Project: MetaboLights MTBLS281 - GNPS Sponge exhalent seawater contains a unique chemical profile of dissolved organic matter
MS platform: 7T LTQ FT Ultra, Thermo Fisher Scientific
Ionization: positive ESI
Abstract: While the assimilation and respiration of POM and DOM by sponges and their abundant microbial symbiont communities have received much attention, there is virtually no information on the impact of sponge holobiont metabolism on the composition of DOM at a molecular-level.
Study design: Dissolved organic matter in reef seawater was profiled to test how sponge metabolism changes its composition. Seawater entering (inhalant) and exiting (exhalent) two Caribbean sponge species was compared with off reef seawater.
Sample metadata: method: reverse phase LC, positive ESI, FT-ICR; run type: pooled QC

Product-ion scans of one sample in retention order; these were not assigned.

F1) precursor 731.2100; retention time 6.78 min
427.042[5%] 508.170[4%] 627.740[6%] 632.407[4%] 649.298[6%] 651.247[5%] 657.211[4%] 659.006[4%] 659.867[5%] 669.286[14%] 687.401[15%] 694.245[11%] 694.944[17%] 696.248[8%] 700.804[8%] 704.087[4%] 712.124[13%] 712.996[100%] 714.069[9%] 717.649[4%] 718.640[5%] 721.785[11%]

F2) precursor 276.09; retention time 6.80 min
176.145[4%] 188.080[5%] 189.997[6%] 202.070[6%] 214.060[7%] 215.951[15%] 217.151[5%] 217.998[4%] 220.109[4%] 230.048[15%] 231.058[6%] 232.105[15%] 234.077[5%] 240.122[5%] 244.075[6%] 246.164[4%] 247.028[4%] 248.157[10%] 257.219[11%] 258.099[100%] 259.120[14%] 260.156[4%]

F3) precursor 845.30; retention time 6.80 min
251.241[12%] 372.285[9%] 463.228[12%] 479.236[8%] 511.224[10%] 517.157[8%] 702.142[13%] 745.246[11%] 763.556[10%] 781.307[22%] 783.316[23%] 784.489[22%] 791.304[11%] 795.044[11%] 801.228[31%] 809.243[32%] 815.482[12%] 817.587[10%] 826.778[21%] 827.311[100%] 827.999[20%] 845.301[18%]

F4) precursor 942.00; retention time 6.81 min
421.918[15%] 444.141[12%] 506.086[12%] 520.173[12%] 527.055[14%] 565.314[11%] 570.555[15%] 584.004[24%] 609.664[12%] 730.189[17%] 746.570[12%] 773.042[13%] 791.101[13%] 810.231[27%] 814.219[14%] 820.984[16%] 836.966[26%] 839.791[20%] 896.305[28%] 897.511[12%] 923.258[100%] 924.131[39%]

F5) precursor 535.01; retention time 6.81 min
428.190[4%] 446.306[3%] 454.301[3%] 471.150[6%] 472.011[5%] 473.363[6%] 474.119[4%] 489.167[4%] 490.116[17%] 491.228[12%] 491.964[4%] 498.021[6%] 498.984[24%] 499.835[8%] 503.138[5%] 505.007[5%] 506.349[3%] 516.100[62%] 517.115[100%] 518.098[19%] 525.117[4%] 526.255[7%]

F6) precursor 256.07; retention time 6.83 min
76.035[9%] 87.948[60%] 102.052[8%] 129.991[17%] 132.114[9%] 147.986[19%] 149.967[92%] 161.994[15%] 163.959[15%] 169.986[14%] 180.915[7%] 181.933[94%] 195.038[7%] 195.965[13%] 210.046[9%] 214.104[9%] 219.987[9%] 222.055[9%] 223.108[13%] 237.109[28%] 238.125[100%] 239.038[10%]

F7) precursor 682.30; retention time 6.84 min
522.220[5%] 553.222[7%] 555.344[4%] 584.443[4%] 600.261[5%] 602.256[7%] 620.296[12%] 628.902[6%] 636.308[6%] 637.197[8%] 638.114[20%] 645.021[5%] 646.295[11%] 647.279[6%] 649.856[6%] 651.633[5%] 652.234[7%] 659.822[6%] 663.249[24%] 664.165[100%] 665.106[17%] 672.596[8%]

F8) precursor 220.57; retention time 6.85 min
136.082[3%] 160.099[5%] 163.037[4%] 164.173[5%] 165.114[4%] 174.042[7%] 175.086[10%] 176.148[8%] 177.080[9%] 178.085[12%] 179.021[7%] 185.082[4%] 189.007[3%] 190.010[5%] 190.992[5%] 192.118[17%] 193.074[5%] 202.096[58%] 203.018[100%] 204.068[11%] 205.219[3%] 210.942[4%]

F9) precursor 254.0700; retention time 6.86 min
87.969[100%] 88.946[7%] 101.996[13%] 114.001[10%] 116.019[15%] 130.002[42%] 130.999[7%] 138.901[5%] 144.053[6%] 148.056[53%] 148.970[6%] 158.030[6%] 162.038[44%] 162.955[7%] 169.996[39%] 171.017[8%] 176.036[6%] 179.901[40%] 181.002[7%] 222.073[15%] 236.051[26%] 237.052[21%]

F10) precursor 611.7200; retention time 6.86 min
419.498[3%] 465.975[3%] 480.475[4%] 531.294[5%] 548.151[4%] 549.152[10%] 551.386[5%] 552.145[8%] 565.142[11%] 567.222[12%] 568.053[17%] 574.641[6%] 575.147[32%] 576.157[28%] 577.127[6%] 593.141[100%] 594.134[85%] 595.194[7%] 602.159[5%]

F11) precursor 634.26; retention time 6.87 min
216.134[3%] 488.368[4%] 528.837[3%] 533.866[4%] 553.759[6%] 571.869[13%] 572.644[8%] 580.460[6%] 588.283[7%] 589.185[5%] 590.134[13%] 591.028[4%] 598.181[15%] 598.920[5%] 603.640[5%] 611.938[6%] 613.093[7%] 615.140[4%] 616.151[100%] 617.113[29%] 623.035[5%] 626.286[11%]

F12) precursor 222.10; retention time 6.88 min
87.944[17%] 98.033[11%] 116.036[34%] 129.948[39%] 144.023[13%] 147.075[4%] 147.974[50%] 161.993[5%] 176.070[3%] 180.069[4%] 203.120[13%] 204.039[100%] 205.019[3%]

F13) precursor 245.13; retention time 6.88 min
118.071[7%] 144.987[16%] 146.093[3%] 147.174[3%] 158.089[100%] 159.057[5%] 173.054[4%] 182.170[7%] 184.145[7%] 184.951[9%] 199.019[37%] 201.058[18%] 212.811[6%] 217.037[15%] 226.142[9%] 227.001[91%] 228.150[19%] 230.238[6%]

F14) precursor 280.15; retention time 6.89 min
201.097[4%] 202.020[6%] 215.083[58%] 220.143[4%] 221.004[6%] 234.202[7%] 236.155[6%] 244.115[16%] 262.099[100%] 263.011[6%] 280.148[12%]

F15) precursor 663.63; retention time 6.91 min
416.323[6%] 428.241[7%] 560.879[4%] 582.883[8%] 583.946[9%] 601.194[10%] 602.257[10%] 609.147[4%] 614.396[4%] 617.197[12%] 618.292[7%] 619.168[8%] 620.195[7%] 627.031[18%] 628.236[9%] 629.174[4%] 631.956[4%] 645.115[100%] 646.157[63%] 647.360[4%] 648.004[4%] 655.131[6%]

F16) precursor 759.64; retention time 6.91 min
325.996[5%] 502.229[6%] 518.226[5%] 569.245[8%] 605.140[5%] 635.186[5%] 651.172[5%] 670.092[5%] 695.363[5%] 697.292[11%] 698.204[8%] 700.175[5%] 715.259[23%] 716.317[8%] 723.146[16%] 724.014[16%] 727.457[10%] 728.264[9%] 736.735[8%] 741.113[100%] 742.165[34%] 750.263[6%]

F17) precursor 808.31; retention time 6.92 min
425.927[9%] 440.865[6%] 494.571[14%] 523.818[7%] 598.402[6%] 629.672[12%] 649.673[7%] 683.786[5%] 713.271[7%] 732.807[8%] 734.458[8%] 746.056[5%] 748.070[6%] 764.530[12%] 772.093[7%] 772.952[19%] 778.199[9%] 780.819[7%] 783.744[8%] 789.539[9%] 790.161[100%] 791.332[13%]

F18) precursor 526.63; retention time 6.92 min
439.189[3%] 447.189[3%] 463.185[4%] 464.192[6%] 465.107[8%] 467.274[7%] 473.176[3%] 481.173[4%] 482.053[12%] 483.262[10%] 490.265[15%] 491.097[17%] 493.947[7%] 495.385[7%] 508.084[100%] 509.124[87%] 510.151[8%] 517.149[5%] 517.790[4%]

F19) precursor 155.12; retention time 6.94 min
72.895[100%] 94.880[13%] 108.939[18%] 111.072[4%] 112.040[4%] 112.933[10%] 113.988[10%] 126.921[11%] 137.049[33%] 138.060[4%]

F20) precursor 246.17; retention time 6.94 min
186.023[4%] 187.057[100%] 200.118[13%] 201.036[17%] 202.073[16%] 203.150[3%] 204.201[5%] 215.131[3%] 217.058[4%] 218.046[12%] 228.018[59%] 229.075[13%] 237.057[3%]

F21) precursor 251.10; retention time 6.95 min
208.165[8%] 232.110[6%] 233.029[100%]

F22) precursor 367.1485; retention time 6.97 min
304.154[5%] 305.094[8%] 306.113[6%] 307.070[5%] 320.196[6%] 321.131[13%] 322.110[13%] 323.185[17%] 330.264[6%] 331.043[11%] 332.082[6%] 335.292[4%] 336.181[3%] 339.007[5%] 348.187[40%] 349.164[100%] 350.057[19%]

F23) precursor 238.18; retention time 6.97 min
86.116[3%] 138.131[4%] 147.138[3%] 149.990[3%] 164.126[4%] 178.059[17%] 178.904[7%] 182.204[4%] 192.066[14%] 193.040[5%] 194.095[9%] 195.051[4%] 195.945[5%] 202.050[5%] 206.156[5%] 210.083[6%] 220.088[100%] 221.017[14%] 229.274[4%]

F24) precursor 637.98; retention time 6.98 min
365.176[5%] 433.195[5%] 494.127[5%] 537.158[4%] 539.238[5%] 575.150[5%] 576.398[12%] 577.174[11%] 579.425[7%] 584.321[4%] 585.127[6%] 593.273[16%] 594.309[22%] 601.078[9%] 602.054[21%] 602.927[14%] 606.095[5%] 616.920[6%] 619.167[93%] 620.141[100%] 621.152[15%] 629.412[6%]

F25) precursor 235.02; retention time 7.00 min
100.086[5%] 133.946[4%] 152.993[6%] 173.133[4%] 174.145[13%] 174.996[6%] 176.085[6%] 177.031[4%] 178.997[30%] 188.153[4%] 189.029[15%] 190.183[6%] 191.027[15%] 193.056[12%] 205.056[6%] 206.036[5%] 207.138[7%] 211.940[4%] 213.129[6%] 216.116[20%] 217.024[100%] 218.186[10%]

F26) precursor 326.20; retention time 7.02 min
148.035[3%] 165.951[7%] 168.133[6%] 194.080[5%] 262.051[3%] 264.169[5%] 266.125[7%] 270.122[4%] 280.130[13%] 281.081[5%] 282.097[7%] 290.152[10%] 294.140[3%] 298.078[5%] 308.138[100%] 309.058[17%] 317.160[3%]

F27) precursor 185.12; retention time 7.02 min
111.021[12%] 123.067[4%] 125.009[17%] 139.100[14%] 139.912[5%] 140.954[5%] 142.913[7%] 149.032[11%] 153.056[25%] 157.144[9%] 167.032[100%] 168.150[9%] 170.088[4%] 176.020[12%]

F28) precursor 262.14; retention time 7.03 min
216.086[11%] 218.170[6%] 220.153[7%] 227.019[11%] 244.110[100%] 245.019[24%]

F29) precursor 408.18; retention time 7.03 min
304.274[3%] 346.332[7%] 347.288[4%] 348.132[5%] 349.111[4%] 362.129[10%] 363.202[4%] 364.130[19%] 372.138[10%] 373.163[6%] 377.169[4%] 378.100[4%] 380.046[3%] 389.204[5%] 390.116[100%] 391.118[26%] 399.212[6%]

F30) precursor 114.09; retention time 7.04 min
67.905[18%] 68.983[23%] 71.952[4%] 78.928[78%] 83.954[4%] 85.976[8%] 95.976[100%] 96.942[38%]
